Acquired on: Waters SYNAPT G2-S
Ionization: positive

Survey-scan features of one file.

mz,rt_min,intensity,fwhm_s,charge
365.033,3.34,2.5e2,20,-
204.965,3.34,2.1e2,13,-
268.090,3.34,2.0e2,18,-
220.953,3.39,4.3e2,13,-
261.152,3.39,2.6e2,13,-
126.998,3.39,2.2e2,26,-
145.965,3.39,1.8e2,36,-
97.999,3.42,6.9e2,11,-
177.972,3.42,4.0e2,85,-
284.918,3.42,3.0e2,37,-
226.945,3.42,2.7e2,87,-
161.025,3.46,8.4e2,20,-
280.892,3.46,3.2e2,17,-
142.976,3.46,2.0e2,10,-
103.016,3.46,1.6e2,18,-
156.987,3.49,5.0e2,13,-
118.034,3.49,3.5e2,11,-
88.020,3.49,3.0e2,17,-
158.985,3.49,1.8e2,17,-
103.024,3.52,2.5e2,55,-
137.975,3.55,5.4e2,42,-
179.078,3.55,4.2e2,24,-
79.003,3.55,3.5e2,9,-
360.878,3.55,3.4e2,35,-
170.991,3.61,7.2e2,15,-
132.015,3.61,4.3e2,26,-
78.991,3.61,3.3e2,26,-
278.936,3.61,1.5e2,13,-
250.931,3.64,3.8e2,29,-
114.978,3.64,3.5e2,24,-
230.975,3.64,3.4e2,11,-
318.889,3.64,3.0e2,28,-
252.042,3.64,2.9e2,11,-
154.996,3.64,2.7e2,27,-
191.931,3.64,2.6e2,15,-
91.061,3.64,2.2e2,37,-
154.979,3.64,1.9e2,32,-
140.976,3.67,4.5e2,13,-
123.090,3.67,2.8e2,19,-
172.948,3.67,2.4e2,35,-
142.973,3.70,5.5e2,34,-
159.982,3.70,3.2e2,62,-
254.943,3.70,2.7e2,15,-
320.927,3.70,2.4e2,26,-
244.936,3.74,1.8e2,15,-
150.975,3.74,1.6e2,22,-
133.074,3.79,4.2e2,11,-
158.110,3.79,3.7e2,31,-
103.004,3.79,2.1e2,40,-
93.020,3.79,1.9e2,33,-
72.992,3.79,1.9e2,15,-
127.000,3.79,1.9e2,11,-
103.064,3.79,1.2e2,15,-
98.978,3.82,4.6e2,25,-
262.883,3.82,2.4e2,22,-
96.979,3.85,3.7e2,22,-
115.016,3.85,1.4e2,12,-
267.083,3.88,3.7e2,11,-
88.020,3.88,3.2e2,12,-
220.955,3.88,2.5e2,18,-
120.020,3.88,2.2e2,39,-
134.050,3.88,1.7e2,30,-
134.953,3.91,7.0e2,40,-
246.880,3.91,4.1e2,29,-
158.983,3.91,1.4e2,22,-
136.942,3.94,5.2e2,38,-
98.982,3.94,3.6e2,13,-
219.070,3.94,3.1e2,22,-
115.974,3.94,1.6e2,22,-
182.973,4.00,4.4e2,9,-
95.057,4.00,1.6e2,13,-
191.933,4.02,1.9e2,18,-
172.166,4.02,1.5e2,17,-
268.943,4.04,4.8e2,18,-
219.954,4.04,4.2e2,11,-
105.041,4.04,4.0e2,65,-
131.092,4.04,3.3e2,42,-
284.918,4.04,3.2e2,9,-
318.893,4.04,2.4e2,9,-
118.035,4.07,3.0e2,12,-
230.976,4.07,2.8e2,28,-
170.940,4.07,2.6e2,13,-
141.007,4.07,2.5e2,24,-
145.004,4.07,2.4e2,34,-
107.001,4.10,4.7e2,16,-
112.978,4.10,3.2e2,46,-
136.048,4.12,5.2e2,21,-
112.980,4.12,4.4e2,11,-
122.979,4.12,2.7e2,24,-
133.076,4.12,2.6e2,19,-
137.070,4.12,1.1e2,22,-
140.080,4.15,4.2e2,18,-
350.918,4.15,2.8e2,17,-
295.079,4.15,2.0e2,23,-
135.091,4.17,3.0e2,17,-
360.873,4.17,2.5e2,11,-
90.983,4.17,2.3e2,50,-
103.964,4.17,2.1e2,13,-
183.127,4.17,2.0e2,13,-
119.095,4.17,1.5e2,12,-
219.102,4.22,3.3e2,8,-
174.140,4.22,3.0e2,15,-
93.019,4.22,2.0e2,24,-
248.941,4.22,1.7e2,12,-
190.962,4.24,4.2e2,26,-
136.932,4.24,1.9e2,14,-
156.987,4.24,1.8e2,21,-
91.061,4.27,2.1e2,45,-
292.068,4.27,2.0e2,23,-
184.900,4.27,1.6e2,25,-
280.122,4.27,1.5e2,14,-
126.997,4.27,1.5e2,13,-
173.092,4.29,4.0e2,16,-
232.963,4.31,3.8e2,16,-
250.138,4.31,3.6e2,18,-
229.158,4.31,3.1e2,8,-
210.000,4.31,2.9e2,19,-
86.025,4.36,4.3e2,18,-
157.097,4.36,4.0e2,10,-
155.003,4.36,3.5e2,13,-
206.931,4.36,2.2e2,21,-
131.094,4.36,2.0e2,10,-
191.157,4.36,1.6e2,7,-
165.105,4.36,1.3e2,13,-
219.955,4.39,4.0e2,28,-
101.970,4.39,2.2e2,10,-
127.966,4.39,2.0e2,15,-
118.035,4.43,4.5e2,8,-
158.987,4.43,3.5e2,15,-
92.973,4.43,2.3e2,42,-
267.081,4.43,1.5e2,12,-
360.879,4.45,2.2e2,16,-
490.851,4.45,1.7e2,11,-
536.207,4.45,1.7e2,23,-
149.964,4.45,1.4e2,12,-
158.108,4.47,2.0e2,12,-
136.003,4.47,1.9e2,9,-
142.974,4.49,6.5e2,12,-
274.902,4.51,2.9e2,18,-
208.930,4.51,2.4e2,25,-
184.899,4.51,2.1e2,6,-
119.094,4.51,1.8e2,9,-
194.968,4.54,4.2e2,8,-
109.978,4.54,1.8e2,14,-
190.959,4.56,3.4e2,28,-
186.938,4.56,3.0e2,26,-
276.932,4.56,1.5e2,9,-
79.003,4.58,2.0e2,21,-
330.875,4.58,1.9e2,11,-
176.996,4.58,1.8e2,12,-
86.025,4.63,3.7e2,9,-
137.052,4.63,3.3e2,13,-
269.080,4.63,1.7e2,11,-
199.197,4.65,3.4e2,24,-
127.042,4.67,3.1e2,22,-
270.940,4.67,2.7e2,28,-
78.990,4.67,2.2e2,42,-
216.957,4.67,2.1e2,11,-
358.138,4.67,2.0e2,7,-
202.911,4.69,2.8e2,31,-
155.002,4.69,2.6e2,23,-
136.932,4.71,3.2e2,6,-
156.987,4.71,2.6e2,9,-
344.902,4.71,2.1e2,15,-
392.853,4.71,1.5e2,14,-
118.095,4.73,4.0e2,9,-
138.982,4.73,2.9e2,21,-
220.952,4.73,2.1e2,35,-
96.979,4.73,1.9e2,7,-
161.108,4.75,4.1e2,16,-
98.984,4.75,3.0e2,7,-
279.117,4.77,5.4e2,18,-
138.975,4.77,4.3e2,52,-
140.980,4.77,2.7e2,6,-
364.852,4.77,1.5e2,18,-
145.002,4.79,2.4e2,20,-
186.915,4.79,2.3e2,10,-
88.988,4.84,4.6e2,8,-
170.993,4.86,4.2e2,27,-
112.978,4.86,3.4e2,10,-
141.005,4.86,2.5e2,8,-
143.051,4.86,2.0e2,17,-
199.198,4.88,4.6e2,5,-
192.956,4.88,4.4e2,9,-
428.867,4.88,1.8e2,8,-
272.898,4.90,3.0e2,18,-
219.952,4.92,3.4e2,18,-
292.070,4.92,3.3e2,9,-
118.035,4.92,2.9e2,26,-
130.975,4.92,1.4e2,7,-
136.942,4.95,3.3e2,13,-
302.844,4.95,2.1e2,15,-
161.025,4.97,7.8e2,50,-
139.974,4.97,5.7e2,6,-
219.191,4.97,3.5e2,11,-
107.001,4.97,2.8e2,10,-
254.910,4.97,2.6e2,12,-
136.932,4.97,1.9e2,14,-
183.978,4.97,1.8e2,13,-
154.980,4.97,1.5e2,18,-
131.941,4.99,6.5e2,13,-
246.884,4.99,3.4e2,15,-
177.962,4.99,2.8e2,32,-
159.982,4.99,2.2e2,19,-
140.080,4.99,1.4e2,9,-
96.979,5.01,3.0e2,11,-
111.993,5.01,2.3e2,13,-
103.965,5.05,2.4e2,19,-
194.969,5.07,4.6e2,18,-
116.038,5.07,3.5e2,21,-
269.080,5.07,3.2e2,13,-
115.016,5.07,2.6e2,13,-
98.976,5.07,2.4e2,15,-
176.998,5.09,3.9e2,39,-
143.970,5.09,3.7e2,23,-
114.100,5.09,3.1e2,20,-
261.154,5.09,1.6e2,13,-
99.976,5.11,5.3e2,10,-
177.141,5.11,3.9e2,20,-
126.997,5.11,3.0e2,28,-
140.975,5.14,5.4e2,8,-
127.041,5.14,4.0e2,16,-
149.964,5.16,2.8e2,24,-
98.993,5.16,2.5e2,15,-
109.978,5.16,2.2e2,19,-
135.055,5.16,1.9e2,18,-
281.075,5.18,5.3e2,9,-
166.973,5.18,5.0e2,10,-
234.906,5.18,1.9e2,14,-
95.057,5.18,1.7e2,20,-
70.947,5.20,2.9e2,14,-
131.091,5.20,2.9e2,10,-
179.006,5.20,1.9e2,17,-
179.120,5.25,4.0e2,25,-
158.109,5.25,3.4e2,34,-
105.041,5.25,3.0e2,25,-
92.974,5.27,3.8e2,19,-
114.956,5.27,3.8e2,16,-
158.987,5.27,2.7e2,13,-
218.885,5.27,2.2e2,19,-
140.079,5.29,3.3e2,29,-
229.159,5.29,2.3e2,16,-
170.109,5.29,2.2e2,27,-
182.998,5.31,2.2e2,9,-
241.902,5.31,2.2e2,9,-
98.983,5.31,2.1e2,6,-
177.967,5.31,2.0e2,10,-
416.148,5.31,1.9e2,20,-
381.008,5.31,1.8e2,14,-
114.974,5.33,5.2e2,13,-
118.036,5.33,2.5e2,11,-
138.983,5.35,6.7e2,30,-
154.979,5.35,3.3e2,15,-
138.552,5.35,1.2e2,7,-
96.979,5.37,2.7e2,11,-
144.993,5.37,2.2e2,24,-
183.127,5.37,2.1e2,16,-
186.915,5.37,1.6e2,13,-
194.133,5.39,1.4e3,26,-
376.154,5.39,1.1e3,13,-
155.988,5.39,5.7e2,20,-
133.076,5.39,2.7e2,21,-
224.007,5.39,2.4e2,23,-
86.025,5.39,2.3e2,17,-
162.950,5.39,2.1e2,9,-
141.003,5.39,1.5e2,11,-
358.142,5.41,8.9e2,15,1
193.945,5.41,4.1e2,43,-
114.976,5.41,3.9e2,8,-
316.127,5.41,3.0e2,11,-
152.992,5.41,2.3e2,21,-
198.956,5.45,3.1e2,20,-
79.060,5.45,2.8e2,19,-
267.084,5.45,2.8e2,10,-
91.061,5.45,2.5e2,52,-
194.021,5.45,1.8e2,11,-
98.969,5.47,1.5e3,15,-
246.881,5.47,8.0e2,11,-
260.958,5.49,2.1e2,16,-
149.965,5.52,4.2e2,18,-
98.983,5.52,1.9e2,7,-
141.947,5.54,4.0e2,14,-
98.979,5.54,3.8e2,26,-
182.000,5.54,2.9e2,37,-
163.088,5.54,2.3e2,19,-
298.900,5.54,2.2e2,10,-
155.986,5.56,7.6e2,16,-
140.972,5.56,4.1e2,40,-
105.971,5.56,2.8e2,11,-
127.966,5.56,2.1e2,15,-
220.952,5.56,2.0e2,13,-
146.991,5.56,1.5e2,13,-
252.044,5.58,4.2e2,9,-
292.069,5.58,3.4e2,20,-
134.953,5.58,2.4e2,20,-
95.981,5.60,5.3e2,14,-
141.004,5.60,4.1e2,8,-
157.093,5.60,3.8e2,13,-
109.978,5.60,3.3e2,28,-
94.973,5.60,3.0e2,25,-
177.972,5.60,2.9e2,20,-
537.213,5.60,1.6e2,21,-
219.071,5.62,3.9e2,19,-
122.069,5.66,6.8e2,10,-
112.977,5.66,2.6e2,34,-
183.000,5.68,3.4e2,20,-
155.002,5.68,3.3e2,34,-
156.975,5.68,3.0e2,8,-
222.133,5.68,2.5e2,24,-
90.984,5.68,1.9e2,18,-
99.977,5.70,4.3e2,32,-
118.036,5.70,4.1e2,8,-
225.126,5.70,2.0e2,16,-
173.092,5.73,1.5e3,19,-
115.973,5.73,2.6e2,8,-
159.983,5.73,2.5e2,35,-
260.957,5.73,1.8e2,10,-
169.011,5.75,2.8e2,14,-
295.079,5.75,2.4e2,13,-
246.882,5.77,5.6e2,28,-
280.893,5.77,4.9e2,19,-
138.975,5.77,4.4e2,18,-
94.973,5.77,2.6e2,9,-
174.140,5.77,2.2e2,26,-
233.118,5.79,2.8e2,9,-
127.989,5.79,2.8e2,15,-
195.928,5.81,4.2e2,21,-
114.100,5.81,3.6e2,37,-
111.994,5.81,2.6e2,10,-
138.999,5.81,2.0e2,15,-
192.955,5.83,3.2e2,46,-
136.942,5.83,2.7e2,24,-
183.977,5.87,3.5e2,23,-
130.977,5.89,3.4e2,34,-
262.155,5.89,3.0e2,10,-
137.975,5.91,8.4e2,36,-
208.150,5.91,2.2e2,14,-
112.965,5.91,1.9e2,8,-
219.193,5.91,1.8e2,10,-
277.128,5.94,6.1e2,14,-
252.045,5.94,4.5e2,13,-
130.076,5.94,3.3e2,17,-
181.133,5.94,3.2e2,10,-
295.081,5.96,4.1e2,14,-
143.051,5.96,1.8e2,7,-
359.171,5.98,3.8e2,16,-
155.002,5.98,2.6e2,16,-
138.055,5.98,2.6e2,6,-
199.197,6.00,4.3e2,17,-
229.159,6.02,2.8e2,16,-
118.036,6.04,1.2e3,12,-
133.096,6.04,6.9e2,13,-
944.414,6.04,4.4e2,20,-
209.132,6.04,3.5e2,20,-
122.107,6.04,3.4e2,27,-
365.032,6.04,2.6e2,26,-
319.030,6.04,2.3e2,14,-
365.135,6.10,3.0e2,26,-
195.138,6.12,9.1e2,14,-
252.041,6.12,6.8e2,32,-
241.902,6.12,2.8e2,17,-
182.976,6.15,1.4e3,134,-
233.097,6.15,4.7e2,18,-
100.940,6.15,3.8e2,27,-
110.017,6.15,3.4e2,17,-
106.017,6.15,2.8e2,16,-
391.199,6.17,9.6e2,12,-
236.069,6.17,4.0e2,8,-
153.102,6.17,3.4e2,22,-
139.001,6.17,2.3e2,18,-
466.253,6.20,4.3e2,18,-
115.023,6.20,4.1e2,26,-
179.079,6.23,5.7e2,35,-
136.047,6.23,3.6e2,13,-
400.155,6.23,2.6e2,11,-
435.230,6.23,2.0e2,11,-
279.115,6.26,9.0e2,82,-
136.122,6.26,2.8e2,13,-
481.214,6.31,5.0e2,11,-
141.947,6.31,3.9e2,9,-
237.189,6.31,3.8e2,13,-
187.109,6.31,3.3e2,15,-
94.972,6.31,2.2e2,12,-
89.946,6.31,2.1e2,22,-
144.092,6.34,8.5e2,22,-
114.977,6.34,6.3e2,16,-
189.976,6.34,6.2e2,30,-
167.119,6.34,3.0e2,38,-
298.902,6.34,2.1e2,20,-
136.048,6.36,6.2e2,35,-
731.328,6.36,3.8e2,25,-
253.035,6.36,3.7e2,15,-
199.197,6.36,3.5e2,12,-
112.964,6.36,3.0e2,28,-
219.072,6.39,1.4e3,21,-
150.139,6.39,4.8e2,63,-
138.551,6.39,4.0e2,34,-
126.982,6.39,2.8e2,14,-
132.057,6.39,2.7e2,14,-
545.296,6.42,1.2e3,7,3
